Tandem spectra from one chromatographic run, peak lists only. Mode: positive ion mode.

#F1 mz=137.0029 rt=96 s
mz = 77.9864 79.0205 86.0037 86.9923 95.0084 95.9984 97.0000 98.9882 101.9991 102.9502 103.9955 104.0152 116.0069 125.0119
abundance = 43 7 27 81 100 58 5 5 5 6 7 47 21 15

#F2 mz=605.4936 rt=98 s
mz = 123.9932 137.9238 152.9479 155.9353 170.9591 173.9505 188.9677 536.4882 545.4901 545.9907 546.4890 565.9754 566.4824 575.4897
abundance = 6 9 38 34 100 8 14 9 70 28 8 8 8 26

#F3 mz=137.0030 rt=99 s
mz = 77.9871 78.9863 86.0001 86.9923 87.9281 87.9976 95.0091 95.9997 97.0032 99.0051 104.0147 107.9906 116.0061 116.9950
abundance = 22 7 11 48 3 10 100 68 12 3 42 4 17 6

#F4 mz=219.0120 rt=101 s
mz = 92.9755 97.0068 98.0512 99.0043 100.9423 134.9556 140.9966 141.9896 143.9369 143.9846 157.0150 158.9521 159.0075 219.0103
abundance = 9 6 5 6 6 5 20 5 6 48 7 9 100 20

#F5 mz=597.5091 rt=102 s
mz = 95.0078 111.9793 136.9709 170.9589 321.9264 453.9608 472.4833 498.5001 519.4903 519.9931 528.4935 529.0002 545.9620 565.9415
abundance = 9 7 9 20 10 13 8 13 36 11 100 35 11 9

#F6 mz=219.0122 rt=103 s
mz = 96.9940 97.0059 99.0019 110.9964 122.9836 124.9709 125.9737 140.9975 143.9319 143.9838 159.0087 201.0042 201.0814 219.0100
abundance = 5 9 13 7 7 7 9 19 11 53 100 10 5 9

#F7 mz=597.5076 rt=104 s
mz = 154.9848 172.9967 395.4669 442.4799 498.4869 519.4974 520.4971 528.4965 528.9946 529.4915 537.5009 545.5125 546.0048 566.9647
abundance = 9 10 7 7 7 12 7 100 12 14 22 6 10 8

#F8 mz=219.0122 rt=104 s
mz = 79.0228 80.9954 97.0094 122.9866 140.9971 143.9291 143.9833 158.9515 158.9848 159.0085 160.0090 161.0117 201.0010 203.9856
abundance = 7 4 8 9 10 10 29 8 8 100 4 5 8 4

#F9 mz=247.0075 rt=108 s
mz = 125.0013 125.9724 126.9230 140.9953 143.0132 143.9826 153.8947 159.0076 168.9183 168.9920 171.9064 172.9066 186.9286 187.0021
abundance = 19 9 8 18 49 37 18 100 17 24 25 8 62 84

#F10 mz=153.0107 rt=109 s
mz = 78.9950 90.9789 97.0063 99.0194 101.0163 104.9952 108.9912 109.0091 110.0186 123.0089 123.9767 140.9800 141.0197 142.9970
abundance = 52 20 100 12 36 23 17 21 33 49 14 30 24 12

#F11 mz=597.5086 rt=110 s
mz = 95.0119 154.9821 170.9565 172.9975 451.4951 498.9982 507.5114 519.4902 520.5048 528.4952 529.0018 545.9545 565.9576 566.9355
abundance = 8 12 12 11 10 12 16 29 10 100 24 16 17 8

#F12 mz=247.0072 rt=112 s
mz = 90.9036 125.0020 140.9945 143.0120 143.9830 153.8926 159.0078 168.9195 168.9922 171.9050 186.9283 187.0016 189.9163 204.9402
abundance = 12 15 21 41 26 24 100 30 32 50 60 53 17 9

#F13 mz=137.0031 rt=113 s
mz = 72.9906 77.9873 86.0033 86.0238 86.9925 87.9248 91.9884 95.0090 95.9986 97.0047 99.0056 104.0139 105.0058 116.0071
abundance = 4 32 43 4 99 7 3 100 62 12 7 58 5 19

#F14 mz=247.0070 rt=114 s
mz = 90.9035 109.9775 125.0014 125.9728 140.9950 143.0122 143.9832 153.8944 159.0081 168.9179 168.9938 171.9060 186.9289 187.0025
abundance = 21 8 21 7 14 52 27 24 100 20 22 44 53 52

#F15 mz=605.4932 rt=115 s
mz = 137.9228 152.9485 170.9586 188.9687 247.9346 250.9130 527.4793 536.4832 545.4875 545.9912 546.4908 565.9612 575.4827 575.9999
abundance = 14 47 93 29 12 9 9 9 100 30 11 13 19 8

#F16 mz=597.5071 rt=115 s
mz = 95.0084 154.9857 171.9637 451.4862 453.9491 498.4875 507.4993 519.4946 519.9967 528.4988 528.9990 529.5101 537.5005 545.9537
abundance = 6 7 6 9 7 8 6 30 6 100 21 11 16 6

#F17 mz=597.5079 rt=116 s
mz = 136.9753 170.9616 172.9963 451.4946 498.4896 507.4973 519.4902 528.4961 529.0023 529.4930 537.5009 545.4991 545.9543 566.9440
abundance = 6 6 5 8 5 9 13 100 10 5 9 6 5 5

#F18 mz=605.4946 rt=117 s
mz = 137.9242 150.9509 152.9472 153.9477 155.9369 170.9590 188.9695 247.9293 545.4875 545.9881 546.4902 565.9684 566.4850 575.4908
abundance = 11 9 53 9 8 78 8 7 100 21 15 11 10 7

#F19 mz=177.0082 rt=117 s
mz = 76.9975 86.0031 86.9971 87.9980 95.0094 96.0069 97.0040 104.0151 105.0120 116.0063 117.0046 125.0116 126.0112 147.0068
abundance = 6 24 18 6 100 30 16 42 11 20 9 11 6 8

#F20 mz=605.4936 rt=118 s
mz = 152.9488 170.9591 173.9474 188.9707 202.9880 321.9262 528.1023 529.1149 536.4737 545.4901 545.9927 565.9662 566.4904 575.4928
abundance = 64 100 9 19 7 12 7 7 9 88 17 8 7 14

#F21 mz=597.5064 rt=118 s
mz = 159.0087 170.9570 183.1201 209.0229 211.0395 255.0324 451.4854 498.4981 519.4954 520.0070 528.4955 528.9996 529.4886 537.4964
abundance = 15 11 8 9 21 10 14 7 20 12 100 18 9 10

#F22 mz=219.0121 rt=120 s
mz = 97.0052 110.9870 118.0040 120.9854 122.9924 125.9716 139.0041 140.9581 140.9980 143.9851 158.9546 159.0075 161.9924 219.0119
abundance = 5 5 5 5 5 6 9 4 11 21 18 100 5 9

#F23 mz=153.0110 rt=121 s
mz = 78.9953 79.0198 87.9072 90.9779 97.0080 104.9963 107.9463 108.9898 115.0190 118.0155 123.0076 123.9789 140.9820 141.0167
abundance = 23 7 6 13 100 13 6 8 8 7 12 7 29 39

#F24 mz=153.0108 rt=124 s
mz = 78.9960 79.0209 88.9928 97.0079 101.0137 104.9968 109.0118 110.0198 123.0072 132.0162 139.0000 140.9800 141.0172 141.9926
abundance = 53 15 13 100 34 15 10 24 30 11 9 23 56 13

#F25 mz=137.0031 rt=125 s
mz = 76.9955 77.9880 82.0615 86.0019 86.9914 87.9969 95.0085 95.9992 97.0036 104.0143 108.0092 116.0078 116.9955 125.0107
abundance = 6 11 6 13 70 7 100 82 10 70 6 24 7 13

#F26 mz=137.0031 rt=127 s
mz = 77.9874 78.0129 79.0191 86.0033 86.9932 95.0091 95.9990 97.0068 104.0152 106.0074 108.0122 116.0068 118.9935 120.9652
abundance = 30 8 6 34 71 100 76 10 45 6 9 5 6 5

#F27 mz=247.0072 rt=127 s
mz = 90.9030 125.0016 140.9995 143.0135 143.9856 153.8946 159.0074 161.9957 168.9186 168.9909 171.9057 186.9289 187.0026 189.9175
abundance = 19 19 20 43 41 21 100 9 29 37 40 57 56 27

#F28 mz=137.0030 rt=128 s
mz = 76.9975 77.9873 86.0037 86.9928 87.9292 87.9973 90.9472 95.0087 95.9991 97.0052 104.0143 108.0136 116.0052 125.0120
abundance = 14 21 36 100 5 15 6 94 93 18 82 6 25 8

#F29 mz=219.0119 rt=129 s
mz = 95.0121 97.0150 99.0037 125.9727 128.0614 131.0839 140.9959 143.9332 143.9848 145.9814 155.0582 158.9525 159.0069 219.0091
abundance = 5 6 12 10 4 5 21 9 67 5 4 16 100 9

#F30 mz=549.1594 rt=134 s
mz = 119.0473 143.0896 147.0443 148.0463 179.0152 201.0069 205.0426 219.0235 239.0215 245.0351 257.0338 271.0491 337.0831 395.1140
abundance = 12 9 100 12 11 12 15 11 11 15 19 9 22 11

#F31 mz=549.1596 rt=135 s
mz = 119.0508 147.0441 148.0484 172.9950 177.0580 185.0163 215.0315 218.0432 239.0234 257.0352 365.0619 511.0922 541.1358 549.1558
abundance = 71 100 25 21 18 20 18 26 26 35 26 18 18 22

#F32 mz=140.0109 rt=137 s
mz = 78.9963 80.9911 86.9925 88.9917 90.9909 97.0065 99.0037 110.0108 110.9847 117.0125 118.9994 124.9646 125.0014 127.0080
abundance = 29 13 17 15 11 77 100 13 22 24 18 55 13 11

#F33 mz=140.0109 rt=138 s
mz = 78.9941 80.9977 88.9863 92.9795 97.0079 99.0019 104.0773 106.9576 115.0150 117.0088 119.0132 122.9657 125.9722 127.9895
abundance = 61 23 23 18 100 75 15 11 12 14 70 13 51 13

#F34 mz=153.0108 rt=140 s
mz = 78.9957 79.0179 89.9033 90.9825 97.0085 100.0044 101.0144 108.9890 109.0178 123.0108 138.9628 138.9806 140.9832 141.0156
abundance = 41 16 11 12 100 13 34 22 14 19 17 13 33 35

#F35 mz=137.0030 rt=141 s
mz = 74.0111 76.9997 77.9864 78.0131 86.0025 86.9927 87.9283 95.0092 95.9986 97.0025 102.9505 104.0143 116.0069 125.0116
abundance = 5 5 41 5 27 65 10 100 65 11 5 33 8 8

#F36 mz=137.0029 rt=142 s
mz = 76.9959 77.9856 78.9973 86.0027 86.9931 87.9298 87.9948 95.0098 95.9990 97.0018 102.9529 104.0150 116.0065 125.0118
abundance = 9 22 5 30 80 6 9 100 66 8 7 49 16 6

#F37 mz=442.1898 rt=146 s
mz = 91.0544 105.0711 107.0488 117.0585 120.0843 129.0702 130.0660 132.0812 133.0893 178.0856 210.0764 396.1809 397.1855 442.1850
abundance = 5 7 6 5 5 6 12 83 9 12 6 100 28 54

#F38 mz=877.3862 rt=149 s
mz = 143.0870 155.0864 157.1025 168.0948 181.1023 183.1175 184.1209 185.1307 193.1020 201.1292 211.1133 229.1234 230.1282 247.1327
abundance = 13 9 16 6 10 60 11 8 11 7 40 100 16 6

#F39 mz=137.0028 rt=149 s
mz = 76.9949 77.9855 86.0034 86.9930 87.9952 95.0088 95.9986 104.0141 105.0138 107.9876 109.9865 116.0060 116.9969 120.9632
abundance = 8 31 18 58 12 100 42 56 5 5 5 22 6 8

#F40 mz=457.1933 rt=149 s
mz = 79.0200 142.0793 143.0854 144.0920 155.0891 157.1035 167.0862 168.0943 181.1018 183.1175 184.1222 193.1021 211.1131 229.1238
abundance = 20 24 56 20 37 43 25 23 20 91 16 16 26 100

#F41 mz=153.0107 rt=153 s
mz = 78.9959 90.9451 93.9862 97.0076 108.9890 109.0106 110.0209 114.9945 118.0200 127.0034 132.0134 140.9793 141.0170 143.9682
abundance = 28 9 6 100 21 20 7 8 7 7 21 43 25 6

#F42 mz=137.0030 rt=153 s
mz = 76.9984 77.9883 86.0035 86.9924 87.9971 95.0094 95.9996 99.0070 104.0143 104.1325 105.0049 116.0079 116.0577 125.0076
abundance = 15 22 12 72 13 100 64 9 45 3 4 26 4 8

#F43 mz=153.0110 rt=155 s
mz = 78.9943 93.9858 97.0076 102.9336 104.9941 108.9881 110.0209 118.0177 123.9808 127.0033 138.9999 140.9752 141.0162 141.9852
abundance = 31 9 100 14 16 11 9 28 19 22 20 18 22 17

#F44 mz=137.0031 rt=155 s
mz = 76.9973 77.9856 86.0014 86.9917 95.0097 95.9986 97.0038 99.0063 102.9515 104.0144 109.0013 116.0065 118.9912 125.0128
abundance = 7 11 38 93 100 88 9 7 8 54 8 15 6 18

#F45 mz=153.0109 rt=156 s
mz = 74.9302 77.9938 78.9942 90.9801 93.0130 97.0080 104.9943 109.0086 110.0198 118.0180 120.9934 123.0102 140.9794 141.0174
abundance = 27 11 13 12 12 100 20 10 24 14 12 29 33 10

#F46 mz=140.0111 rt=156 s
mz = 78.9958 80.0215 80.9927 88.9878 96.0039 97.0085 99.0030 105.0072 117.0144 119.0164 122.9667 124.9625 125.9733 131.9974
abundance = 68 12 10 15 21 100 100 11 10 11 11 22 26 12

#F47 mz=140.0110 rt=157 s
mz = 78.9961 79.0206 88.9915 96.9727 97.0079 99.0041 110.0099 110.9801 119.0000 122.0214 124.9665 125.0764 125.9725 127.9544
abundance = 42 10 16 10 100 58 12 11 8 9 15 8 26 8

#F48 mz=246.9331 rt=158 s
mz = 90.9035 125.0020 140.9981 143.0132 143.9823 153.8948 159.0081 168.9183 168.9936 171.9059 186.9303 187.0029 189.9129 204.9398
abundance = 19 18 14 29 28 46 100 27 18 49 63 62 9 8

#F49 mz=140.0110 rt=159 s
mz = 78.9970 86.9937 88.9615 88.9899 92.9887 97.0075 99.0047 101.9808 107.9723 115.0207 117.0145 119.0156 124.9701 125.9577
abundance = 49 12 13 17 12 52 100 13 14 10 21 13 20 20

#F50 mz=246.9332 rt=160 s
mz = 90.9037 108.9153 125.0013 140.9971 143.0139 143.9847 153.8954 159.0088 168.9186 168.9921 171.9034 186.9284 187.0036 189.9145
abundance = 31 19 25 17 52 38 44 100 33 32 30 87 65 20

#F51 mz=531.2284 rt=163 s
mz = 128.0624 143.0857 144.0910 155.0870 157.1040 169.0997 181.1008 183.1181 193.0977 201.1075 211.1155 229.1228 230.1285 415.1782
abundance = 10 24 8 14 11 13 10 100 8 10 33 92 7 9

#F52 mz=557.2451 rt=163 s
mz = 79.0207 105.0707 117.0705 119.0853 131.0854 143.0865 145.1011 157.1018 173.1331 183.1172 201.1289 211.1139 229.1234 247.1339
abundance = 92 15 24 18 19 29 18 24 20 67 40 27 100 38

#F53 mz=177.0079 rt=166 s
mz = 76.9980 86.0028 86.9937 95.0094 96.0072 104.0144 105.0120 106.0115 116.0071 117.0049 118.0013 125.0106 126.0104 147.0072
abundance = 15 49 18 100 47 84 15 10 23 24 14 12 13 15

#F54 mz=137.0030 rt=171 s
mz = 76.9993 77.9861 83.0001 86.0023 86.9920 87.9989 95.0092 95.9726 95.9985 97.0018 99.0039 104.0140 104.0791 116.0066
abundance = 9 7 4 35 62 6 100 3 67 10 3 34 4 21

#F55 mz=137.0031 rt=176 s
mz = 77.9871 86.0022 86.9921 95.0096 95.9973 97.0054 102.0027 103.9872 104.0145 107.0030 108.9763 113.0259 116.9961 125.0126
abundance = 28 33 100 61 75 15 5 5 61 15 5 6 9 8

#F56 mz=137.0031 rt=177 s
mz = 77.0003 77.9867 86.0019 86.9915 87.9275 87.9945 95.0089 95.9986 97.0026 104.0143 116.0067 116.9969 118.9935 125.0120
abundance = 9 41 38 84 9 16 100 83 14 61 13 3 4 6

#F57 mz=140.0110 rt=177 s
mz = 78.9938 79.0142 92.9710 97.0088 99.0053 104.9583 115.0189 117.0164 122.9679 124.9648 124.9999 125.9714 127.9559
abundance = 28 8 7 100 45 10 18 21 8 28 13 6 9

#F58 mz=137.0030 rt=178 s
mz = 76.9956 77.9874 78.0144 79.0198 86.0029 86.9927 95.0096 95.9989 97.0049 100.9936 104.0139 108.0112 116.0069 120.9618
abundance = 10 30 6 5 17 74 100 94 4 6 48 9 10 4

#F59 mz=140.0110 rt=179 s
mz = 75.0100 78.9946 79.9998 97.0076 99.0033 101.9888 109.0034 115.0033 117.0152 122.9524 124.9636 125.0003
abundance = 16 57 21 29 100 25 20 25 55 18 75 9

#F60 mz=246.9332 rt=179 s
mz = 90.9029 108.9159 109.9786 125.0007 143.0125 143.9854 153.8939 159.0067 168.9183 168.9920 171.9047 186.9297 187.0030 189.9187
abundance = 12 17 12 19 68 34 47 100 38 24 48 75 75 21

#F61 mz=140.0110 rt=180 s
mz = 78.9961 80.9873 87.9909 88.9917 90.9891 97.0086 98.8539 99.0037 104.9581 106.9497 107.0106 108.9697 127.9585 136.9402
abundance = 23 10 10 23 10 84 18 100 9 8 10 9 10 9

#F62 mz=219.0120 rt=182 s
mz = 92.9907 99.0032 107.0853 134.9579 140.9981 143.9296 143.9850 144.9732 145.9767 147.1219 152.9689 158.9578 159.0075 168.9665
abundance = 4 16 5 6 17 7 45 6 9 5 9 12 100 4

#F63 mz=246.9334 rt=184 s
mz = 90.9028 108.9131 125.0028 140.9983 143.0125 143.9838 153.8961 159.0088 168.9179 168.9901 171.9049 186.9281 187.0029 189.9167
abundance = 13 15 24 11 24 29 24 100 28 30 55 60 38 15

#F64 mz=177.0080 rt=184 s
mz = 86.0031 86.9916 87.9970 91.0534 95.0099 96.0058 97.0027 104.0139 105.0106 108.9930 116.0066 117.0043 125.0107 147.0065
abundance = 32 8 7 8 100 24 12 43 14 8 22 23 12 12

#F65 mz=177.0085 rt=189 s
mz = 77.9893 86.0031 86.9941 95.0094 96.0067 97.0029 104.0142 105.0136 108.9950 116.0052 117.0043 125.0110 146.0070 147.0051
abundance = 9 29 16 100 25 9 39 14 6 16 18 5 7 8

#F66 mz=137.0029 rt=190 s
mz = 76.9982 77.9874 78.0104 86.0011 86.9920 88.0002 95.0093 95.9999 97.0017 97.9997 104.0144 105.0133 116.0069 118.9460
abundance = 7 21 6 29 93 5 100 93 15 6 62 5 11 4

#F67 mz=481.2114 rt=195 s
mz = 134.0387 147.0804 167.0722 170.0545 177.0542 227.0773 261.1083 269.1216 275.1272 291.1158 319.1191 334.1444 375.1827 423.2554
abundance = 27 18 49 25 20 19 24 22 48 22 27 100 52 22

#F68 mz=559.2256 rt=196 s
mz = 79.0212 167.0706 177.0533 269.1138 275.1282 283.1356 287.1274 319.1131 329.1361 334.1410 335.1436 361.1680 375.1805 376.1834
abundance = 13 30 15 21 45 16 19 14 20 87 13 25 100 15

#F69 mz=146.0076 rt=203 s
mz = 70.9571 72.9362 77.9876 86.9901 90.9454 95.0083 96.0001 97.0008 104.0166 108.9603 116.0067 116.9988 118.9718 134.9180
abundance = 30 31 13 64 29 82 100 14 47 14 11 13 13 27

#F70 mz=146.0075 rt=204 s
mz = 72.9362 86.0034 86.9908 90.9474 95.0080 95.9996 102.9523 104.0172 106.9264 107.9501 108.9600 117.9130 125.0146 134.9197
abundance = 9 35 31 9 100 38 8 17 8 8 7 7 20 18

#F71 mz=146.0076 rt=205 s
mz = 70.9572 72.9353 86.9924 88.9132 90.9490 95.0091 95.9786 96.0013 99.0051 108.9594 120.9671 134.9220 135.9163 136.9223
abundance = 11 14 45 14 11 100 12 33 10 7 8 15 9 9

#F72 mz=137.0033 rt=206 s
mz = 76.9963 77.9875 78.9801 86.0025 86.9919 95.0089 95.9989 97.0004 97.9951 99.8991 104.0153 105.0194 116.0062 125.0109
abundance = 11 29 5 50 100 97 76 8 6 5 52 5 23 15

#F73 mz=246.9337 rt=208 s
mz = 90.9042 124.9998 125.9732 140.9950 143.0103 143.9839 153.8963 159.0073 168.9183 168.9932 171.9065 186.9272 187.0019 189.9159
abundance = 23 23 17 18 42 34 23 77 60 19 53 100 46 37

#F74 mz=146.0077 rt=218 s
mz = 77.9857 79.9908 86.0012 86.9939 90.9512 95.0086 95.9993 101.9463 102.9535 104.0167 107.0036 115.9799 117.9752 134.9210
abundance = 40 18 24 82 28 100 96 29 22 90 17 19 20 29

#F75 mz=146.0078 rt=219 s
mz = 70.9578 85.9288 86.0051 86.9902 88.9507 91.9516 94.9930 95.0105 95.9989 104.0155 107.0017 118.9110 125.0134 134.9225
abundance = 14 18 16 43 15 14 18 63 61 100 16 16 26 26

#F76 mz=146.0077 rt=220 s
mz = 72.9332 85.9117 86.0004 86.9929 88.9226 90.9466 95.0082 96.0004 100.9456 104.0138 108.9384 116.0104 116.9103 134.9208
abundance = 37 20 33 86 18 23 57 60 16 100 17 33 32 24

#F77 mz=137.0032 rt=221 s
mz = 73.0700 74.0094 77.9881 86.0045 86.9926 87.9276 87.9923 95.0093 95.0612 95.9999 102.9501 104.0149 116.0136 125.0113
abundance = 8 4 32 28 73 4 11 100 5 77 4 42 6 9

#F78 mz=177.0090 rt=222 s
mz = 86.0033 86.9996 87.9946 95.0092 96.0051 97.0052 104.0146 105.0115 116.0062 117.0025 118.0004 125.0119 126.0090 146.0106
abundance = 23 19 6 100 25 10 41 11 21 10 9 11 7 6

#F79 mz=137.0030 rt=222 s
mz = 72.9860 76.9942 77.9868 85.9319 86.0030 86.1047 86.9927 87.9944 92.9945 95.0096 95.9981 100.9897 104.0146 116.0056
abundance = 4 7 36 4 46 5 66 5 4 100 86 4 48 18

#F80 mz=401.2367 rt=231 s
mz = 103.0542 105.0704 107.0864 119.0874 125.0953 127.0777 131.0501 131.0841 132.0522 133.1008 147.1190 161.1349 163.1149 401.2336
abundance = 30 13 8 9 5 6 100 5 12 6 6 10 5 38

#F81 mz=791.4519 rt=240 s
mz = 171.0429 259.1676 260.1703 407.2199 408.2238 409.2266
abundance = 2 28 4 100 21 3

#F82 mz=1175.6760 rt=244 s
mz = 171.0413 259.1670 260.1710 407.2199 408.2242 409.2272 425.2275 791.4526 792.4598
abundance = 2 21 3 100 21 3 2 3 1

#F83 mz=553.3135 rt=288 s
mz = 147.1196 251.0482 252.0307 252.0522 285.0099 299.0629 307.1096 355.0682 363.1725 364.1729 419.2349 420.2414 475.3035 476.3008
abundance = 6 90 5 6 8 7 53 6 100 10 49 7 32 6

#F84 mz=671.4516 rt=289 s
mz = 83.0470 107.0858 109.1015 125.0968 127.0759 217.1631 275.1560 353.2312 354.2384 355.2504 375.2126 376.2155 377.2294 671.4548
abundance = 20 10 6 9 16 7 6 55 12 21 70 21 31 100

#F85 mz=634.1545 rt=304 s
mz = 75.0446 92.0602 133.8453 225.9243 287.0074 288.0244 294.9694 299.0603 301.0516 302.0523 360.0656 381.2965 424.3710 634.1538
abundance = 1 1 1 1 3 1 1 1 2 1 1 1 1 100

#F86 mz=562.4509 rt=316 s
mz = 155.0756 156.9827 157.1034 168.1082 257.9727 282.3157 283.3220 296.3311 298.3079 322.3100 395.2280 400.0433 486.1169 562.4517
abundance = 4 6 6 4 4 100 16 4 9 5 6 4 4 30

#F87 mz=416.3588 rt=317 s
mz = 79.0201 100.0757 114.0916 128.1069 135.1156 142.1226 149.1330 170.1618 184.1732 268.2634 303.3074 321.3168 338.3420 339.3427
abundance = 100 4 4 6 8 5 6 5 4 6 7 18 80 9

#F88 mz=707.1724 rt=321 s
mz = 91.0596 225.0456 227.0438 287.0103 301.0631 302.0624 357.0635 359.0643 371.1702 372.1030 373.1011 491.9901 533.4059 707.1719
abundance = 1 1 2 1 3 1 1 1 1 1 1 1 1 100

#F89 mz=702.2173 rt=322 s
mz = 73.0448 91.0571 167.0560 223.0648 225.0426 281.0493 285.0092 299.0616 300.0592 355.0693 356.0727 359.0284 371.1005 429.0897
abundance = 22 26 33 53 94 18 70 100 19 96 29 51 60 39

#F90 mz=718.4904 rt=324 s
mz = 131.0874 157.1081 159.1191 195.0858 241.0874 282.2848 282.3151 283.3212 291.1290 298.3141 322.3169 323.3158 428.3756 718.4940
abundance = 15 16 9 8 8 9 75 24 23 21 16 10 8 100

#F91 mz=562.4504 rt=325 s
mz = 105.0702 131.0860 143.0869 159.1189 201.1262 280.2999 282.2797 282.3168 283.3195 422.4025 450.3961 451.4010 518.4629 562.4489
abundance = 1 1 1 1 2 3 5 100 16 1 17 5 3 47

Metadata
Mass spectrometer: Maxis II HD Bruker q-TOF
Study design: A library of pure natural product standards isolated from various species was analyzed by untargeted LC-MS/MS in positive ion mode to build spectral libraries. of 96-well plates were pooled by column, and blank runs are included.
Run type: standard
Title: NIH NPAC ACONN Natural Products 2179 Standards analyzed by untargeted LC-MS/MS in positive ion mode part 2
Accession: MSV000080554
